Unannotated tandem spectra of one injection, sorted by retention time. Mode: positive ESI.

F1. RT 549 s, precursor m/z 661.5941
| m/z | rel. int. |
|---|---|
| 135.114 | 82 |
| 144.064 | 67 |
| 178.150 | 72 |
| 185.885 | 77 |
| 187.113 | 82 |
| 214.152 | 68 |
| 235.098 | 90 |
| 248.088 | 70 |
| 252.872 | 67 |
| 299.130 | 78 |
| 305.166 | 78 |
| 306.697 | 90 |
| 307.286 | 68 |
| 330.180 | 68 |
| 401.957 | 68 |
| 436.172 | 90 |
| 436.729 | 78 |
| 439.316 | 78 |
| 449.303 | 93 |
| 490.415 | 83 |
| 524.332 | 100 |
| 547.337 | 67 |
| 557.392 | 68 |
| 577.352 | 80 |
| 641.837 | 85 |
| 658.544 | 70 |
| 659.430 | 93 |
| 659.561 | 85 |

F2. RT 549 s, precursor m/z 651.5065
| m/z | rel. int. |
|---|---|
| 108.929 | 7 |
| 109.098 | 10 |
| 163.149 | 6 |
| 185.149 | 7 |
| 207.094 | 11 |
| 227.208 | 6 |
| 237.110 | 7 |
| 293.201 | 6 |
| 321.213 | 6 |
| 336.090 | 6 |
| 363.247 | 8 |
| 379.214 | 8 |
| 385.182 | 6 |
| 473.257 | 6 |
| 521.267 | 6 |
| 564.339 | 6 |
| 565.236 | 9 |
| 575.164 | 6 |
| 601.025 | 7 |
| 615.421 | 100 |
| 616.426 | 32 |
| 617.429 | 14 |
| 635.420 | 11 |
| 643.941 | 6 |
| 648.336 | 8 |
| 648.456 | 8 |
| 649.383 | 11 |
| 649.461 | 11 |

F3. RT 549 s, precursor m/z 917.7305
| m/z | rel. int. |
|---|---|
| 166.039 | 27 |
| 220.938 | 26 |
| 226.947 | 38 |
| 227.007 | 31 |
| 276.948 | 27 |
| 365.213 | 27 |
| 455.275 | 27 |
| 465.222 | 28 |
| 474.236 | 33 |
| 503.242 | 31 |
| 523.600 | 31 |
| 533.749 | 27 |
| 534.931 | 28 |
| 552.258 | 60 |
| 556.744 | 33 |
| 565.236 | 66 |
| 579.259 | 100 |
| 580.268 | 33 |
| 583.234 | 29 |
| 584.229 | 28 |
| 590.286 | 31 |
| 608.245 | 39 |
| 639.274 | 81 |
| 640.295 | 41 |
| 652.305 | 29 |
| 858.581 | 31 |
| 877.361 | 27 |
| 914.509 | 38 |

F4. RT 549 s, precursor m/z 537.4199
| m/z | rel. int. |
|---|---|
| 144.080 | 51 |
| 159.120 | 42 |
| 192.067 | 51 |
| 203.189 | 38 |
| 215.102 | 41 |
| 230.033 | 37 |
| 246.114 | 41 |
| 265.212 | 52 |
| 273.123 | 46 |
| 284.325 | 38 |
| 285.117 | 43 |
| 293.069 | 48 |
| 312.297 | 73 |
| 333.239 | 56 |
| 335.149 | 41 |
| 364.369 | 60 |
| 372.782 | 37 |
| 388.242 | 40 |
| 407.697 | 40 |
| 407.766 | 37 |
| 461.303 | 45 |
| 478.545 | 43 |
| 489.450 | 43 |
| 494.809 | 40 |
| 499.339 | 38 |
| 526.342 | 60 |
| 534.848 | 43 |
| 535.269 | 100 |

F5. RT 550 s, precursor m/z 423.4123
| m/z | rel. int. |
|---|---|
| 133.100 | 58 |
| 139.150 | 59 |
| 161.127 | 57 |
| 187.148 | 64 |
| 195.035 | 78 |
| 199.111 | 59 |
| 201.126 | 55 |
| 210.141 | 73 |
| 211.067 | 76 |
| 220.938 | 58 |
| 221.074 | 85 |
| 249.124 | 62 |
| 288.916 | 57 |
| 322.213 | 70 |
| 341.177 | 62 |
| 344.227 | 61 |
| 349.192 | 59 |
| 356.218 | 81 |
| 359.127 | 57 |
| 370.254 | 57 |
| 378.312 | 100 |
| 380.929 | 61 |
| 385.186 | 59 |
| 392.126 | 57 |
| 405.375 | 59 |
| 407.361 | 57 |
| 416.809 | 59 |
| 421.344 | 61 |

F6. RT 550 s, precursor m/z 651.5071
| m/z | rel. int. |
|---|---|
| 121.061 | 9 |
| 203.049 | 8 |
| 211.097 | 10 |
| 212.098 | 8 |
| 217.188 | 8 |
| 226.949 | 10 |
| 242.101 | 10 |
| 281.140 | 9 |
| 299.057 | 8 |
| 331.977 | 9 |
| 332.165 | 8 |
| 343.194 | 8 |
| 353.261 | 13 |
| 376.310 | 8 |
| 393.096 | 8 |
| 433.343 | 10 |
| 514.032 | 8 |
| 548.203 | 9 |
| 581.947 | 9 |
| 585.279 | 9 |
| 608.778 | 9 |
| 614.344 | 10 |
| 615.422 | 100 |
| 616.425 | 30 |
| 640.361 | 8 |
| 648.210 | 9 |
| 649.390 | 11 |
| 649.454 | 15 |

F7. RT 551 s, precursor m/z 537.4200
| m/z | rel. int. |
|---|---|
| 93.070 | 61 |
| 105.068 | 53 |
| 117.074 | 59 |
| 124.039 | 48 |
| 179.998 | 53 |
| 225.161 | 46 |
| 230.037 | 55 |
| 249.121 | 55 |
| 254.248 | 46 |
| 260.059 | 56 |
| 268.277 | 48 |
| 275.126 | 47 |
| 283.222 | 62 |
| 311.301 | 94 |
| 339.140 | 64 |
| 359.267 | 47 |
| 361.715 | 53 |
| 383.178 | 66 |
| 441.228 | 51 |
| 463.280 | 47 |
| 464.107 | 54 |
| 490.318 | 63 |
| 499.300 | 56 |
| 527.355 | 47 |
| 535.271 | 100 |
| 535.320 | 47 |
| 535.354 | 52 |
| 535.861 | 48 |

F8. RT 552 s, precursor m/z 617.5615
| m/z | rel. int. |
|---|---|
| 130.041 | 71 |
| 130.059 | 71 |
| 156.005 | 78 |
| 164.035 | 82 |
| 249.111 | 68 |
| 263.064 | 75 |
| 299.006 | 72 |
| 312.956 | 78 |
| 337.170 | 71 |
| 372.194 | 89 |
| 414.212 | 78 |
| 447.697 | 72 |
| 451.097 | 75 |
| 451.727 | 68 |
| 453.209 | 80 |
| 453.315 | 78 |
| 482.479 | 78 |
| 492.161 | 69 |
| 540.331 | 89 |
| 550.404 | 75 |
| 575.226 | 100 |
| 583.392 | 85 |
| 584.383 | 69 |
| 596.345 | 78 |
| 597.376 | 78 |
| 603.476 | 85 |
| 615.434 | 72 |
| 615.489 | 94 |

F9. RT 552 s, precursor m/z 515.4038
| m/z | rel. int. |
|---|---|
| 163.055 | 93 |
| 166.054 | 68 |
| 168.066 | 92 |
| 180.070 | 77 |
| 185.158 | 85 |
| 189.089 | 82 |
| 191.990 | 80 |
| 192.067 | 82 |
| 195.146 | 98 |
| 207.105 | 72 |
| 214.146 | 87 |
| 221.118 | 75 |
| 260.100 | 67 |
| 269.105 | 98 |
| 277.095 | 75 |
| 292.153 | 72 |
| 294.313 | 78 |
| 376.668 | 75 |
| 381.302 | 68 |
| 477.334 | 100 |
| 481.295 | 73 |
| 496.302 | 68 |
| 502.357 | 72 |
| 504.309 | 92 |
| 504.815 | 72 |
| 512.829 | 77 |
| 513.341 | 73 |
| 513.377 | 80 |

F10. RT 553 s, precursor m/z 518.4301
| m/z | rel. int. |
|---|---|
| 112.843 | 14 |
| 135.031 | 13 |
| 148.037 | 14 |
| 168.066 | 12 |
| 170.071 | 12 |
| 185.151 | 32 |
| 190.042 | 13 |
| 208.057 | 21 |
| 221.068 | 21 |
| 221.139 | 14 |
| 242.038 | 13 |
| 270.311 | 13 |
| 276.081 | 100 |
| 286.002 | 12 |
| 288.089 | 12 |
| 291.269 | 12 |
| 305.113 | 13 |
| 318.288 | 14 |
| 333.275 | 12 |
| 341.728 | 14 |
| 500.331 | 20 |
| 501.329 | 15 |
| 502.599 | 14 |
| 515.320 | 79 |
| 515.553 | 12 |
| 515.820 | 70 |
| 516.321 | 28 |
| 516.823 | 38 |

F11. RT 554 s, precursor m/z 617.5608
| m/z | rel. int. |
|---|---|
| 90.991 | 78 |
| 100.084 | 78 |
| 109.100 | 59 |
| 173.071 | 72 |
| 192.050 | 61 |
| 197.958 | 73 |
| 201.036 | 77 |
| 204.177 | 62 |
| 229.138 | 70 |
| 257.153 | 78 |
| 258.127 | 67 |
| 289.248 | 80 |
| 291.188 | 100 |
| 317.259 | 94 |
| 365.209 | 62 |
| 402.962 | 62 |
| 411.188 | 61 |
| 425.192 | 64 |
| 477.231 | 72 |
| 483.371 | 64 |
| 529.348 | 77 |
| 548.347 | 62 |
| 566.406 | 66 |
| 582.335 | 91 |
| 601.441 | 69 |
| 614.871 | 70 |
| 615.275 | 77 |
| 615.445 | 89 |

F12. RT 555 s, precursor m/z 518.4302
| m/z | rel. int. |
|---|---|
| 105.074 | 10 |
| 109.029 | 12 |
| 110.036 | 18 |
| 148.036 | 16 |
| 167.056 | 9 |
| 168.065 | 23 |
| 168.107 | 9 |
| 185.153 | 21 |
| 190.045 | 15 |
| 192.056 | 9 |
| 208.055 | 34 |
| 221.064 | 55 |
| 222.068 | 18 |
| 250.065 | 10 |
| 251.094 | 9 |
| 253.055 | 16 |
| 270.310 | 10 |
| 276.082 | 100 |
| 277.087 | 14 |
| 293.119 | 10 |
| 359.802 | 10 |
| 377.228 | 9 |
| 500.329 | 28 |
| 501.325 | 15 |
| 515.317 | 23 |
| 515.817 | 39 |
| 516.319 | 53 |
| 516.819 | 14 |

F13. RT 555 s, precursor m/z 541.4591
| m/z | rel. int. |
|---|---|
| 110.060 | 27 |
| 173.068 | 26 |
| 175.072 | 27 |
| 230.036 | 30 |
| 243.132 | 28 |
| 274.140 | 27 |
| 295.205 | 29 |
| 307.171 | 33 |
| 336.250 | 27 |
| 338.176 | 33 |
| 355.218 | 27 |
| 383.238 | 29 |
| 405.258 | 27 |
| 459.295 | 29 |
| 464.230 | 31 |
| 481.273 | 27 |
| 497.340 | 29 |
| 499.788 | 27 |
| 507.339 | 27 |
| 508.200 | 27 |
| 528.327 | 28 |
| 538.318 | 28 |
| 538.374 | 48 |
| 538.675 | 70 |
| 539.010 | 60 |
| 539.348 | 100 |
| 539.492 | 38 |
| 539.856 | 31 |

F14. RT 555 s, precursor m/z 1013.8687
| m/z | rel. int. |
|---|---|
| 125.128 | 3 |
| 135.031 | 3 |
| 148.033 | 5 |
| 162.050 | 3 |
| 176.026 | 3 |
| 190.048 | 3 |
| 208.060 | 3 |
| 221.065 | 13 |
| 233.089 | 3 |
| 236.167 | 3 |
| 253.100 | 3 |
| 276.082 | 20 |
| 277.081 | 3 |
| 295.133 | 3 |
| 320.017 | 3 |
| 333.195 | 3 |
| 355.148 | 3 |
| 495.991 | 3 |
| 500.336 | 7 |
| 501.333 | 3 |
| 518.342 | 100 |
| 519.346 | 41 |
| 519.427 | 3 |
| 563.261 | 3 |
| 587.388 | 3 |
| 630.287 | 4 |
| 995.649 | 3 |
| 1011.672 | 8 |

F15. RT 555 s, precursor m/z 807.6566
| m/z | rel. int. |
|---|---|
| 142.130 | 28 |
| 151.147 | 19 |
| 224.090 | 28 |
| 226.968 | 23 |
| 239.229 | 21 |
| 247.139 | 24 |
| 251.240 | 24 |
| 261.212 | 28 |
| 278.214 | 23 |
| 323.138 | 19 |
| 332.223 | 27 |
| 333.176 | 24 |
| 333.205 | 42 |
| 353.040 | 22 |
| 449.965 | 21 |
| 461.170 | 21 |
| 497.305 | 100 |
| 498.306 | 29 |
| 499.307 | 30 |
| 540.340 | 28 |
| 551.275 | 32 |
| 556.307 | 23 |
| 572.306 | 27 |
| 613.391 | 21 |
| 627.468 | 20 |
| 804.528 | 31 |
| 805.507 | 55 |
| 806.017 | 28 |

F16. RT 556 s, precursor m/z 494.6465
| m/z | rel. int. |
|---|---|
| 101.138 | 34 |
| 140.073 | 43 |
| 153.201 | 40 |
| 199.006 | 51 |
| 220.852 | 33 |
| 220.934 | 40 |
| 243.287 | 29 |
| 246.036 | 35 |
| 270.318 | 34 |
| 271.314 | 33 |
| 288.922 | 100 |
| 299.046 | 40 |
| 311.292 | 62 |
| 313.055 | 53 |
| 354.140 | 42 |
| 356.698 | 31 |
| 362.919 | 34 |
| 385.248 | 31 |
| 391.227 | 30 |
| 401.062 | 31 |
| 431.190 | 34 |
| 455.308 | 35 |
| 456.336 | 30 |
| 466.204 | 32 |
| 469.282 | 37 |
| 470.334 | 43 |
| 492.293 | 35 |
| 492.841 | 46 |

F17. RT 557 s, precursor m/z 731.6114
| m/z | rel. int. |
|---|---|
| 142.085 | 73 |
| 176.994 | 73 |
| 200.176 | 89 |
| 223.149 | 69 |
| 235.089 | 82 |
| 269.177 | 77 |
| 284.167 | 77 |
| 297.126 | 76 |
| 308.033 | 74 |
| 329.107 | 68 |
| 359.134 | 79 |
| 359.330 | 73 |
| 367.093 | 71 |
| 369.098 | 79 |
| 375.734 | 87 |
| 407.219 | 69 |
| 428.278 | 69 |
| 438.031 | 81 |
| 491.128 | 73 |
| 507.137 | 76 |
| 507.411 | 73 |
| 522.588 | 92 |
| 549.428 | 71 |
| 689.364 | 69 |
| 708.445 | 95 |
| 725.351 | 69 |
| 727.446 | 100 |
| 727.545 | 73 |

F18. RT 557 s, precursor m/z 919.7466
| m/z | rel. int. |
|---|---|
| 145.097 | 8 |
| 226.951 | 9 |
| 466.241 | 8 |
| 492.210 | 8 |
| 503.227 | 9 |
| 503.258 | 13 |
| 524.611 | 9 |
| 551.253 | 12 |
| 552.269 | 10 |
| 564.131 | 8 |
| 565.241 | 13 |
| 567.245 | 10 |
| 579.255 | 21 |
| 580.264 | 19 |
| 597.342 | 8 |
| 622.271 | 11 |
| 639.279 | 20 |
| 640.284 | 11 |
| 641.290 | 10 |
| 661.470 | 8 |
| 677.968 | 10 |
| 749.502 | 8 |
| 861.751 | 9 |
| 886.562 | 8 |
| 916.550 | 9 |
| 916.620 | 11 |
| 917.388 | 9 |
| 917.580 | 100 |

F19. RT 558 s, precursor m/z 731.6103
| m/z | rel. int. |
|---|---|
| 125.059 | 47 |
| 158.962 | 49 |
| 226.945 | 92 |
| 231.097 | 46 |
| 233.858 | 51 |
| 281.911 | 44 |
| 288.079 | 47 |
| 303.038 | 45 |
| 305.172 | 51 |
| 324.062 | 56 |
| 340.188 | 45 |
| 355.174 | 48 |
| 378.176 | 44 |
| 406.320 | 43 |
| 413.184 | 52 |
| 460.884 | 47 |
| 465.359 | 51 |
| 489.309 | 47 |
| 494.571 | 55 |
| 525.327 | 54 |
| 549.396 | 49 |
| 550.488 | 47 |
| 553.087 | 61 |
| 563.498 | 49 |
| 573.662 | 69 |
| 726.484 | 64 |
| 728.424 | 47 |
| 729.440 | 100 |

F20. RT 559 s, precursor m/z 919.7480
| m/z | rel. int. |
|---|---|
| 129.047 | 8 |
| 137.064 | 8 |
| 248.120 | 8 |
| 453.193 | 8 |
| 467.325 | 8 |
| 481.265 | 8 |
| 494.561 | 8 |
| 499.900 | 8 |
| 552.279 | 11 |
| 555.317 | 8 |
| 565.239 | 10 |
| 566.241 | 9 |
| 579.263 | 43 |
| 580.260 | 25 |
| 596.190 | 9 |
| 607.254 | 15 |
| 633.375 | 8 |
| 639.281 | 20 |
| 640.279 | 10 |
| 677.978 | 8 |
| 789.994 | 10 |
| 806.934 | 8 |
| 851.658 | 8 |
| 906.033 | 8 |
| 915.497 | 8 |
| 916.574 | 9 |
| 917.455 | 9 |
| 917.579 | 100 |

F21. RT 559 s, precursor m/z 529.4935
| m/z | rel. int. |
|---|---|
| 102.996 | 45 |
| 141.068 | 54 |
| 145.064 | 55 |
| 166.088 | 48 |
| 189.048 | 49 |
| 203.101 | 47 |
| 205.097 | 46 |
| 205.123 | 55 |
| 211.091 | 47 |
| 248.173 | 49 |
| 249.089 | 44 |
| 252.066 | 55 |
| 278.049 | 57 |
| 279.095 | 46 |
| 344.138 | 55 |
| 386.269 | 66 |
| 397.111 | 45 |
| 427.254 | 58 |
| 468.357 | 54 |
| 490.957 | 40 |
| 495.836 | 82 |
| 496.325 | 45 |
| 509.332 | 65 |
| 509.997 | 100 |
| 512.391 | 43 |
| 520.295 | 49 |
| 521.322 | 51 |
| 526.437 | 54 |

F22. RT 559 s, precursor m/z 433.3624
| m/z | rel. int. |
|---|---|
| 131.080 | 55 |
| 167.028 | 55 |
| 167.074 | 58 |
| 173.003 | 51 |
| 209.095 | 69 |
| 226.951 | 96 |
| 252.873 | 66 |
| 255.098 | 65 |
| 257.220 | 54 |
| 269.191 | 80 |
| 305.152 | 78 |
| 311.294 | 64 |
| 323.296 | 61 |
| 333.178 | 51 |
| 346.279 | 57 |
| 353.199 | 62 |
| 355.336 | 51 |
| 364.199 | 55 |
| 369.703 | 68 |
| 370.281 | 51 |
| 373.082 | 58 |
| 393.353 | 53 |
| 414.298 | 57 |
| 415.352 | 59 |
| 423.351 | 59 |
| 430.342 | 66 |
| 430.381 | 100 |
| 431.311 | 80 |

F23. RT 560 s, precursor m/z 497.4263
| m/z | rel. int. |
|---|---|
| 93.011 | 3 |
| 123.119 | 3 |
| 133.066 | 2 |
| 221.788 | 3 |
| 226.952 | 8 |
| 227.118 | 2 |
| 311.951 | 2 |
| 353.209 | 3 |
| 362.920 | 6 |
| 363.931 | 2 |
| 367.186 | 2 |
| 368.782 | 2 |
| 403.658 | 2 |
| 418.167 | 3 |
| 431.245 | 3 |
| 431.372 | 3 |
| 455.794 | 3 |
| 457.392 | 2 |
| 460.338 | 2 |
| 473.751 | 2 |
| 493.294 | 3 |
| 493.530 | 2 |
| 494.292 | 2 |
| 494.565 | 100 |
| 495.212 | 3 |
| 495.324 | 28 |
| 495.567 | 64 |
| 495.824 | 18 |

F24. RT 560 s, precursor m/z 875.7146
| m/z | rel. int. |
|---|---|
| 188.901 | 67 |
| 194.078 | 72 |
| 220.004 | 66 |
| 242.925 | 67 |
| 258.115 | 98 |
| 267.011 | 75 |
| 269.952 | 67 |
| 295.001 | 84 |
| 301.175 | 100 |
| 328.116 | 69 |
| 337.076 | 67 |
| 338.078 | 66 |
| 403.110 | 64 |
| 471.122 | 62 |
| 500.221 | 73 |
| 513.311 | 73 |
| 521.986 | 77 |
| 523.587 | 97 |
| 575.304 | 70 |
| 620.347 | 69 |
| 632.480 | 64 |
| 689.434 | 75 |
| 732.521 | 66 |
| 733.421 | 64 |
| 752.492 | 72 |
| 807.449 | 70 |
| 813.727 | 62 |
| 855.472 | 95 |

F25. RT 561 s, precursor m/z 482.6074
| m/z | rel. int. |
|---|---|
| 105.070 | 45 |
| 145.133 | 31 |
| 167.085 | 38 |
| 178.068 | 27 |
| 204.078 | 36 |
| 207.171 | 28 |
| 230.248 | 31 |
| 248.236 | 33 |
| 254.282 | 51 |
| 258.275 | 50 |
| 260.072 | 35 |
| 262.085 | 27 |
| 276.194 | 33 |
| 287.090 | 35 |
| 327.230 | 31 |
| 342.126 | 26 |
| 344.164 | 29 |
| 348.869 | 27 |
| 385.238 | 30 |
| 386.254 | 28 |
| 406.293 | 33 |
| 406.734 | 33 |
| 413.145 | 27 |
| 439.307 | 31 |
| 441.087 | 36 |
| 479.331 | 36 |
| 480.376 | 30 |
| 480.544 | 100 |

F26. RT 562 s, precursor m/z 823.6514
| m/z | rel. int. |
|---|---|
| 156.140 | 16 |
| 198.985 | 15 |
| 223.147 | 16 |
| 226.953 | 15 |
| 229.114 | 15 |
| 243.088 | 24 |
| 301.131 | 17 |
| 373.103 | 17 |
| 377.265 | 25 |
| 499.274 | 15 |
| 506.159 | 15 |
| 515.333 | 16 |
| 548.149 | 15 |
| 549.267 | 22 |
| 569.328 | 20 |
| 570.340 | 15 |
| 597.363 | 26 |
| 601.449 | 20 |
| 681.409 | 17 |
| 695.387 | 16 |
| 707.431 | 27 |
| 711.396 | 16 |
| 713.117 | 16 |
| 735.428 | 100 |
| 736.434 | 26 |
| 788.433 | 18 |
| 821.465 | 24 |
| 821.488 | 24 |

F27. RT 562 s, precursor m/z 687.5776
| m/z | rel. int. |
|---|---|
| 133.100 | 63 |
| 141.096 | 65 |
| 146.118 | 55 |
| 174.052 | 58 |
| 199.172 | 100 |
| 243.140 | 55 |
| 252.203 | 62 |
| 257.099 | 51 |
| 267.044 | 55 |
| 276.095 | 56 |
| 293.080 | 59 |
| 325.153 | 58 |
| 371.117 | 59 |
| 377.137 | 71 |
| 379.304 | 56 |
| 418.835 | 59 |
| 457.240 | 63 |
| 474.406 | 53 |
| 503.766 | 56 |
| 515.333 | 56 |
| 549.767 | 55 |
| 604.466 | 55 |
| 683.517 | 65 |
| 684.547 | 51 |
| 685.394 | 69 |
| 685.428 | 85 |
| 685.574 | 72 |
| 687.572 | 82 |

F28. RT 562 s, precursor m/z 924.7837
| m/z | rel. int. |
|---|---|
| 109.102 | 12 |
| 167.103 | 8 |
| 203.022 | 8 |
| 282.958 | 9 |
| 301.209 | 10 |
| 303.115 | 9 |
| 313.274 | 10 |
| 356.181 | 9 |
| 438.246 | 8 |
| 451.957 | 11 |
| 461.317 | 8 |
| 466.533 | 8 |
| 468.353 | 8 |
| 522.323 | 9 |
| 522.586 | 12 |
| 565.353 | 8 |
| 592.243 | 9 |
| 600.680 | 10 |
| 677.977 | 16 |
| 730.487 | 10 |
| 762.340 | 8 |
| 769.196 | 8 |
| 789.505 | 9 |
| 823.526 | 9 |
| 921.605 | 12 |
| 922.014 | 100 |
| 922.587 | 10 |
| 923.022 | 30 |

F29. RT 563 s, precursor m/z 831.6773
| m/z | rel. int. |
|---|---|
| 161.097 | 70 |
| 169.045 | 65 |
| 177.127 | 56 |
| 218.929 | 51 |
| 249.146 | 70 |
| 250.099 | 54 |
| 250.149 | 62 |
| 251.255 | 100 |
| 313.278 | 56 |
| 333.202 | 53 |
| 356.080 | 58 |
| 384.274 | 58 |
| 404.146 | 53 |
| 420.331 | 56 |
| 436.140 | 63 |
| 445.113 | 62 |
| 493.174 | 56 |
| 522.586 | 55 |
| 537.311 | 55 |
| 537.600 | 54 |
| 540.312 | 60 |
| 556.145 | 58 |
| 661.457 | 59 |
| 676.465 | 72 |
| 698.862 | 59 |
| 809.323 | 53 |
| 827.543 | 83 |
| 829.041 | 58 |

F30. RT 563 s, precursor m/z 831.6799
| m/z | rel. int. |
|---|---|
| 169.159 | 38 |
| 215.115 | 35 |
| 247.131 | 34 |
| 249.147 | 38 |
| 271.124 | 34 |
| 275.061 | 36 |
| 275.127 | 38 |
| 281.110 | 36 |
| 288.914 | 39 |
| 289.118 | 35 |
| 347.058 | 34 |
| 356.903 | 38 |
| 451.188 | 34 |
| 455.123 | 35 |
| 465.241 | 37 |
| 466.532 | 100 |
| 473.358 | 34 |
| 483.316 | 34 |
| 539.307 | 50 |
| 551.098 | 37 |
| 622.372 | 43 |
| 639.945 | 36 |
| 655.172 | 35 |
| 730.472 | 34 |
| 790.439 | 36 |
| 799.444 | 34 |
| 829.497 | 48 |
| 829.591 | 44 |

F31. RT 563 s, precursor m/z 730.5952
| m/z | rel. int. |
|---|---|
| 75.054 | 38 |
| 130.044 | 28 |
| 226.954 | 36 |
| 259.069 | 37 |
| 267.135 | 35 |
| 285.996 | 33 |
| 301.120 | 33 |
| 322.196 | 29 |
| 327.029 | 31 |
| 352.895 | 28 |
| 364.295 | 28 |
| 400.267 | 35 |
| 403.219 | 34 |
| 405.187 | 35 |
| 411.101 | 35 |
| 429.875 | 32 |
| 435.152 | 41 |
| 485.147 | 39 |
| 495.311 | 31 |
| 528.280 | 31 |
| 615.406 | 32 |
| 645.509 | 31 |
| 684.106 | 29 |
| 715.825 | 31 |
| 727.602 | 29 |
| 727.996 | 100 |
| 728.498 | 65 |
| 729.007 | 46 |

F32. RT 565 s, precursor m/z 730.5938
| m/z | rel. int. |
|---|---|
| 112.080 | 52 |
| 173.905 | 62 |
| 176.995 | 53 |
| 180.066 | 62 |
| 194.997 | 53 |
| 226.953 | 53 |
| 239.233 | 56 |
| 344.093 | 54 |
| 355.078 | 65 |
| 360.140 | 49 |
| 396.137 | 53 |
| 476.437 | 49 |
| 494.566 | 52 |
| 525.083 | 58 |
| 565.306 | 65 |
| 565.429 | 52 |
| 645.507 | 84 |
| 646.399 | 51 |
| 650.824 | 82 |
| 659.580 | 52 |
| 680.405 | 65 |
| 693.444 | 53 |
| 726.556 | 75 |
| 727.388 | 51 |
| 728.005 | 52 |
| 728.044 | 82 |
| 728.914 | 68 |
| 729.004 | 100 |

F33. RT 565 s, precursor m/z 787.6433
| m/z | rel. int. |
|---|---|
| 107.091 | 55 |
| 219.176 | 41 |
| 226.950 | 79 |
| 276.072 | 41 |
| 309.237 | 42 |
| 312.296 | 41 |
| 335.238 | 50 |
| 347.025 | 46 |
| 371.163 | 41 |
| 374.218 | 40 |
| 375.181 | 41 |
| 388.860 | 41 |
| 390.144 | 58 |
| 391.088 | 40 |
| 413.299 | 50 |
| 464.142 | 40 |
| 482.284 | 40 |
| 485.164 | 45 |
| 495.287 | 46 |
| 509.260 | 53 |
| 518.097 | 49 |
| 520.300 | 42 |
| 548.172 | 47 |
| 565.216 | 47 |
| 591.188 | 53 |
| 651.525 | 46 |
| 785.505 | 63 |
| 786.044 | 100 |

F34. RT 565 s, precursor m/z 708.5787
| m/z | rel. int. |
|---|---|
| 117.023 | 27 |
| 125.897 | 30 |
| 171.091 | 23 |
| 230.962 | 27 |
| 265.022 | 23 |
| 293.203 | 24 |
| 339.661 | 26 |
| 358.408 | 22 |
| 371.110 | 24 |
| 381.226 | 26 |
| 427.054 | 22 |
| 431.225 | 27 |
| 433.254 | 22 |
| 434.131 | 25 |
| 439.247 | 26 |
| 474.379 | 27 |
| 494.567 | 24 |
| 541.257 | 22 |
| 561.268 | 28 |
| 619.469 | 26 |
| 638.878 | 23 |
| 688.495 | 24 |
| 693.350 | 23 |
| 698.294 | 33 |
| 705.481 | 55 |
| 705.990 | 38 |
| 706.498 | 100 |
| 706.996 | 23 |

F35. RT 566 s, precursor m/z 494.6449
| m/z | rel. int. |
|---|---|
| 114.067 | 56 |
| 200.938 | 59 |
| 208.043 | 59 |
| 211.062 | 76 |
| 226.948 | 59 |
| 241.149 | 64 |
| 254.283 | 59 |
| 269.792 | 64 |
| 270.319 | 64 |
| 279.225 | 61 |
| 281.187 | 61 |
| 286.306 | 73 |
| 297.265 | 68 |
| 391.229 | 59 |
| 423.213 | 61 |
| 429.236 | 59 |
| 437.105 | 57 |
| 439.309 | 68 |
| 444.740 | 83 |
| 453.331 | 100 |
| 453.796 | 60 |
| 454.335 | 93 |
| 455.242 | 61 |
| 455.323 | 57 |
| 458.121 | 64 |
| 491.845 | 57 |
| 492.309 | 61 |
| 492.550 | 68 |

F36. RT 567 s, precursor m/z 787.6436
| m/z | rel. int. |
|---|---|
| 95.086 | 68 |
| 117.055 | 51 |
| 131.088 | 47 |
| 220.939 | 48 |
| 226.952 | 68 |
| 247.093 | 66 |
| 259.200 | 46 |
| 289.158 | 47 |
| 311.276 | 61 |
| 328.070 | 48 |
| 335.063 | 47 |
| 346.102 | 56 |
| 365.241 | 55 |
| 373.240 | 58 |
| 401.184 | 47 |
| 429.121 | 48 |
| 430.354 | 48 |
| 473.298 | 73 |
| 478.355 | 52 |
| 493.294 | 51 |
| 495.295 | 86 |
| 509.262 | 58 |
| 511.285 | 47 |
| 535.299 | 100 |
| 590.182 | 49 |
| 618.554 | 58 |
| 725.334 | 47 |
| 786.052 | 82 |

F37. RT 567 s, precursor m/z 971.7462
| m/z | rel. int. |
|---|---|
| 159.080 | 37 |
| 162.984 | 44 |
| 192.115 | 37 |
| 236.181 | 37 |
| 247.047 | 37 |
| 258.064 | 34 |
| 323.111 | 35 |
| 339.111 | 46 |
| 363.093 | 46 |
| 445.298 | 40 |
| 453.317 | 37 |
| 459.208 | 37 |
| 522.591 | 46 |
| 533.215 | 35 |
| 581.381 | 40 |
| 605.245 | 38 |
| 638.405 | 36 |
| 659.359 | 54 |
| 731.385 | 100 |
| 801.445 | 46 |
| 841.459 | 67 |
| 842.457 | 77 |
| 843.472 | 38 |
| 869.492 | 54 |
| 883.509 | 80 |
| 884.510 | 47 |
| 953.568 | 43 |
| 969.792 | 35 |

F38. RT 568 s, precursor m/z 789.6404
| m/z | rel. int. |
|---|---|
| 99.081 | 13 |
| 153.128 | 13 |
| 155.101 | 13 |
| 178.898 | 14 |
| 184.083 | 15 |
| 209.159 | 13 |
| 226.232 | 14 |
| 293.117 | 16 |
| 309.258 | 13 |
| 314.276 | 21 |
| 333.193 | 18 |
| 334.160 | 13 |
| 360.060 | 13 |
| 447.914 | 14 |
| 477.367 | 15 |
| 495.292 | 41 |
| 504.043 | 14 |
| 521.300 | 15 |
| 523.251 | 14 |
| 532.569 | 14 |
| 536.294 | 18 |
| 564.487 | 13 |
| 596.547 | 16 |
| 612.389 | 13 |
| 637.254 | 14 |
| 786.049 | 25 |
| 787.432 | 14 |
| 787.516 | 100 |

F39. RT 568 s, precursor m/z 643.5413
| m/z | rel. int. |
|---|---|
| 121.064 | 54 |
| 145.014 | 46 |
| 157.069 | 46 |
| 195.063 | 50 |
| 203.147 | 55 |
| 209.115 | 51 |
| 247.156 | 45 |
| 286.070 | 60 |
| 289.243 | 44 |
| 313.172 | 55 |
| 317.203 | 45 |
| 327.893 | 53 |
| 333.175 | 53 |
| 360.340 | 49 |
| 362.928 | 49 |
| 371.171 | 46 |
| 481.240 | 54 |
| 503.338 | 47 |
| 513.352 | 46 |
| 517.341 | 49 |
| 557.375 | 100 |
| 624.712 | 54 |
| 640.404 | 60 |
| 640.619 | 45 |
| 640.958 | 82 |
| 641.401 | 46 |
| 641.443 | 64 |
| 641.496 | 45 |

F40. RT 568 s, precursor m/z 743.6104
| m/z | rel. int. |
|---|---|
| 95.049 | 51 |
| 113.062 | 65 |
| 137.132 | 46 |
| 189.079 | 46 |
| 223.201 | 63 |
| 226.949 | 48 |
| 253.107 | 94 |
| 293.175 | 47 |
| 311.112 | 66 |
| 335.074 | 55 |
| 341.119 | 62 |
| 342.068 | 53 |
| 385.240 | 97 |
| 387.084 | 51 |
| 415.134 | 54 |
| 433.360 | 46 |
| 435.231 | 46 |
| 451.150 | 49 |
| 477.306 | 46 |
| 526.429 | 53 |
| 529.135 | 46 |
| 562.333 | 48 |
| 577.278 | 47 |
| 678.480 | 53 |
| 708.459 | 100 |
| 708.962 | 79 |
| 709.323 | 47 |
| 709.473 | 55 |

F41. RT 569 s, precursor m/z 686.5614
| m/z | rel. int. |
|---|---|
| 135.077 | 16 |
| 144.074 | 17 |
| 177.119 | 15 |
| 205.083 | 16 |
| 210.118 | 13 |
| 232.127 | 14 |
| 294.215 | 15 |
| 362.926 | 21 |
| 375.188 | 15 |
| 441.321 | 17 |
| 489.275 | 13 |
| 518.790 | 18 |
| 519.298 | 14 |
| 548.573 | 15 |
| 574.403 | 13 |
| 645.448 | 15 |
| 650.940 | 18 |
| 654.881 | 13 |
| 664.741 | 16 |
| 667.436 | 18 |
| 675.975 | 16 |
| 683.434 | 27 |
| 683.971 | 76 |
| 684.411 | 20 |
| 684.469 | 100 |
| 684.794 | 14 |
| 684.978 | 36 |
| 686.568 | 19 |

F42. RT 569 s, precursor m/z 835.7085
| m/z | rel. int. |
|---|---|
| 95.097 | 34 |
| 226.944 | 39 |
| 227.199 | 49 |
| 288.928 | 33 |
| 301.089 | 58 |
| 324.188 | 32 |
| 387.131 | 33 |
| 430.915 | 48 |
| 434.741 | 37 |
| 453.318 | 100 |
| 473.917 | 41 |
| 495.174 | 40 |
| 507.279 | 34 |
| 522.302 | 34 |
| 522.595 | 50 |
| 537.312 | 54 |
| 539.293 | 36 |
| 555.938 | 32 |
| 573.443 | 39 |
| 611.471 | 39 |
| 696.846 | 31 |
| 719.418 | 38 |
| 768.578 | 34 |
| 826.527 | 36 |
| 831.532 | 40 |
| 832.544 | 45 |
| 833.491 | 42 |
| 833.543 | 76 |

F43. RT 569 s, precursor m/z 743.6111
| m/z | rel. int. |
|---|---|
| 111.113 | 72 |
| 202.110 | 69 |
| 272.062 | 66 |
| 275.196 | 100 |
| 294.024 | 72 |
| 294.157 | 82 |
| 307.071 | 68 |
| 307.164 | 88 |
| 313.193 | 66 |
| 318.214 | 72 |
| 319.223 | 75 |
| 333.015 | 80 |
| 355.089 | 80 |
| 381.194 | 71 |
| 396.878 | 71 |
| 402.236 | 82 |
| 425.673 | 85 |
| 455.212 | 80 |
| 457.172 | 77 |
| 497.306 | 69 |
| 504.128 | 85 |
| 536.402 | 71 |
| 536.816 | 71 |
| 560.466 | 88 |
| 566.461 | 80 |
| 708.474 | 68 |
| 709.005 | 86 |
| 740.315 | 71 |

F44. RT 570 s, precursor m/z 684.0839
| m/z | rel. int. |
|---|---|
| 92.992 | 76 |
| 148.003 | 63 |
| 179.127 | 73 |
| 226.951 | 69 |
| 227.092 | 61 |
| 241.189 | 67 |
| 269.162 | 70 |
| 288.928 | 69 |
| 331.082 | 73 |
| 359.166 | 66 |
| 375.200 | 61 |
| 385.226 | 63 |
| 391.107 | 70 |
| 395.235 | 67 |
| 401.187 | 84 |
| 419.239 | 78 |
| 457.316 | 64 |
| 516.323 | 63 |
| 556.187 | 67 |
| 556.426 | 61 |
| 599.408 | 61 |
| 620.888 | 67 |
| 623.434 | 66 |
| 641.405 | 76 |
| 680.318 | 73 |
| 681.420 | 100 |
| 681.453 | 87 |
| 682.499 | 73 |

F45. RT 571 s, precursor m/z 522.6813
| m/z | rel. int. |
|---|---|
| 177.048 | 34 |
| 178.095 | 38 |
| 183.061 | 34 |
| 195.099 | 36 |
| 203.093 | 30 |
| 232.200 | 28 |
| 239.236 | 30 |
| 240.239 | 32 |
| 251.123 | 28 |
| 252.875 | 49 |
| 270.318 | 100 |
| 312.356 | 36 |
| 321.146 | 32 |
| 338.130 | 29 |
| 385.221 | 51 |
| 385.887 | 30 |
| 387.158 | 30 |
| 398.915 | 29 |
| 413.890 | 33 |
| 431.250 | 30 |
| 461.112 | 29 |
| 463.752 | 29 |
| 464.514 | 64 |
| 486.291 | 29 |
| 490.332 | 30 |
| 503.365 | 29 |
| 519.377 | 52 |
| 520.574 | 53 |

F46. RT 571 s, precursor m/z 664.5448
| m/z | rel. int. |
|---|---|
| 121.099 | 20 |
| 143.067 | 34 |
| 174.115 | 22 |
| 177.118 | 51 |
| 227.098 | 20 |
| 232.128 | 24 |
| 243.152 | 20 |
| 247.165 | 22 |
| 300.298 | 22 |
| 360.147 | 25 |
| 367.076 | 23 |
| 408.374 | 21 |
| 420.242 | 22 |
| 453.295 | 20 |
| 523.893 | 23 |
| 601.876 | 21 |
| 609.437 | 22 |
| 611.109 | 25 |
| 617.274 | 20 |
| 617.402 | 22 |
| 657.757 | 22 |
| 658.620 | 25 |
| 661.467 | 45 |
| 661.524 | 26 |
| 661.953 | 100 |
| 662.133 | 23 |
| 662.461 | 53 |
| 662.980 | 31 |

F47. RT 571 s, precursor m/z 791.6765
| m/z | rel. int. |
|---|---|
| 101.026 | 16 |
| 105.074 | 16 |
| 135.114 | 16 |
| 184.158 | 14 |
| 184.891 | 24 |
| 233.181 | 14 |
| 277.217 | 17 |
| 313.272 | 15 |
| 314.967 | 15 |
| 343.128 | 16 |
| 345.351 | 16 |
| 373.174 | 24 |
| 395.168 | 16 |
| 411.093 | 21 |
| 475.226 | 16 |
| 492.781 | 16 |
| 535.283 | 18 |
| 583.327 | 15 |
| 637.339 | 18 |
| 652.541 | 16 |
| 658.334 | 22 |
| 701.464 | 18 |
| 719.431 | 18 |
| 733.395 | 14 |
| 787.532 | 15 |
| 788.463 | 19 |
| 788.768 | 14 |
| 789.517 | 100 |

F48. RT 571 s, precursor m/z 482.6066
| m/z | rel. int. |
|---|---|
| 163.096 | 25 |
| 169.071 | 24 |
| 226.963 | 29 |
| 233.032 | 26 |
| 254.287 | 65 |
| 258.275 | 40 |
| 282.309 | 27 |
| 310.347 | 25 |
| 345.939 | 25 |
| 352.219 | 25 |
| 357.162 | 32 |
| 367.175 | 25 |
| 381.362 | 31 |
| 385.235 | 30 |
| 390.710 | 28 |
| 399.217 | 26 |
| 419.280 | 26 |
| 424.172 | 28 |
| 425.759 | 37 |
| 442.765 | 29 |
| 447.068 | 26 |
| 464.510 | 23 |
| 465.515 | 25 |
| 465.551 | 25 |
| 479.348 | 27 |
| 480.337 | 28 |
| 480.551 | 100 |
| 481.031 | 26 |

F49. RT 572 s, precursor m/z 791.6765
| m/z | rel. int. |
|---|---|
| 107.050 | 39 |
| 121.107 | 47 |
| 133.093 | 38 |
| 166.047 | 39 |
| 215.182 | 40 |
| 262.230 | 50 |
| 278.222 | 38 |
| 288.932 | 40 |
| 299.168 | 37 |
| 317.987 | 45 |
| 382.828 | 54 |
| 390.258 | 41 |
| 430.304 | 46 |
| 446.134 | 42 |
| 453.974 | 41 |
| 467.363 | 40 |
| 478.368 | 42 |
| 494.554 | 40 |
| 504.084 | 49 |
| 520.310 | 59 |
| 522.623 | 46 |
| 639.406 | 38 |
| 658.294 | 42 |
| 737.124 | 46 |
| 779.146 | 44 |
| 787.532 | 54 |
| 788.529 | 43 |
| 789.509 | 100 |

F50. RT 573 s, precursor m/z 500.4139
| m/z | rel. int. |
|---|---|
| 76.967 | 37 |
| 108.084 | 31 |
| 159.050 | 38 |
| 163.109 | 43 |
| 184.888 | 40 |
| 207.215 | 38 |
| 226.949 | 100 |
| 272.033 | 36 |
| 293.141 | 34 |
| 310.302 | 49 |
| 320.855 | 34 |
| 323.021 | 37 |
| 343.346 | 41 |
| 359.053 | 43 |
| 362.918 | 33 |
| 363.934 | 34 |
| 364.089 | 35 |
| 419.394 | 37 |
| 430.895 | 34 |
| 435.335 | 31 |
| 459.322 | 63 |
| 460.324 | 68 |
| 461.334 | 43 |
| 479.291 | 43 |
| 497.258 | 37 |
| 497.302 | 40 |
| 497.453 | 41 |
| 497.821 | 42 |

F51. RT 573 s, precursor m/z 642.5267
| m/z | rel. int. |
|---|---|
| 131.072 | 24 |
| 133.084 | 24 |
| 145.076 | 26 |
| 147.113 | 25 |
| 155.092 | 28 |
| 177.114 | 49 |
| 201.107 | 25 |
| 221.140 | 28 |
| 223.136 | 28 |
| 232.132 | 32 |
| 254.147 | 35 |
| 265.165 | 24 |
| 323.139 | 28 |
| 342.204 | 29 |
| 342.694 | 28 |
| 349.104 | 24 |
| 368.141 | 25 |
| 503.293 | 24 |
| 549.343 | 33 |
| 569.307 | 26 |
| 624.426 | 28 |
| 631.932 | 32 |
| 639.426 | 47 |
| 639.483 | 29 |
| 639.953 | 69 |
| 640.442 | 100 |
| 640.948 | 49 |
| 641.001 | 28 |

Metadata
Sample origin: Cyanobacteria
Mass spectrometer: maXis
Preparation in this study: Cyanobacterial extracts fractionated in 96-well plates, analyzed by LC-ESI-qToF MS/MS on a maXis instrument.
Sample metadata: method: LC-ESI-qToF MS/MS, maXis
Title: Cyanobacteria
Accession: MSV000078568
